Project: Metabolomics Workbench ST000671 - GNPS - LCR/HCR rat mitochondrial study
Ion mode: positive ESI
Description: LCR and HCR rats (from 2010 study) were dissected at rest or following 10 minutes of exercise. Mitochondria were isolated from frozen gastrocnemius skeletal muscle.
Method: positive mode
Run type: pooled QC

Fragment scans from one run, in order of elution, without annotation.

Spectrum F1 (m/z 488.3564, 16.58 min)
m/z  Rel. Int. %
88.117  22
177.110  23
471.315  37
471.341  100

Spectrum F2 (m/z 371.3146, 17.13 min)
m/z  Rel. Int. %
59.061  100
59.066  33
88.112  41

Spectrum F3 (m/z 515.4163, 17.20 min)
m/z  Rel. Int. %
88.113  12
102.132  2
329.212  2
455.214  35
515.416  100

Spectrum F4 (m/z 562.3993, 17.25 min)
m/z  Rel. Int. %
88.111  8
562.404  100

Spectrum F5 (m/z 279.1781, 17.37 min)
m/z  Rel. Int. %
88.114  6
98.976  89
149.023  23
158.997  71
159.033  100
201.047  14
205.088  4
219.020  3
219.055  45
219.091  40

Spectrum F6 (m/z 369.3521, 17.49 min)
m/z  Rel. Int. %
88.113  4
308.963  18
309.035  28
311.134  11
369.352  100

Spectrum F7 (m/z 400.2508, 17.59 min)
m/z  Rel. Int. %
80.950  7
88.112  100
169.977  10
227.026  15
256.957  9
279.928  13
311.292  14
314.991  14
338.965  38
339.975  67

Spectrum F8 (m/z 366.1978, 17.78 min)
m/z  Rel. Int. %
88.114  37
201.047  10
236.946  11
279.093  100
282.175  2
321.930  13
331.954  18

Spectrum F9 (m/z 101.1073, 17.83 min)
m/z  Rel. Int. %
55.058  5
56.060  7
56.065  3
59.064  19
84.091  14
101.110  100

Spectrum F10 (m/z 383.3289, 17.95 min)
m/z  Rel. Int. %
130.930  38
172.979  25
190.995  12
218.910  19
218.948  26
260.957  18
262.905  15
322.993  42
339.003  93
383.332  100

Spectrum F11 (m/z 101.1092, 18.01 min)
m/z  Rel. Int. %
55.058  15
56.057  3
56.064  6
59.065  28
72.936  3
83.084  1
84.085  4
84.091  25
101.111  100

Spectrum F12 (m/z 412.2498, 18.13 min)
m/z  Rel. Int. %
100.113  100
351.988  14

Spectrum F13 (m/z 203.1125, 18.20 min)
m/z  Rel. Int. %
83.000  31
101.006  16
101.011  5
143.016  3
143.054  100

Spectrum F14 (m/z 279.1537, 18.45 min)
m/z  Rel. Int. %
98.977  83
149.023  7
158.997  69
159.032  100
177.043  3
201.046  11
205.096  2
219.016  7
219.054  47
219.089  47
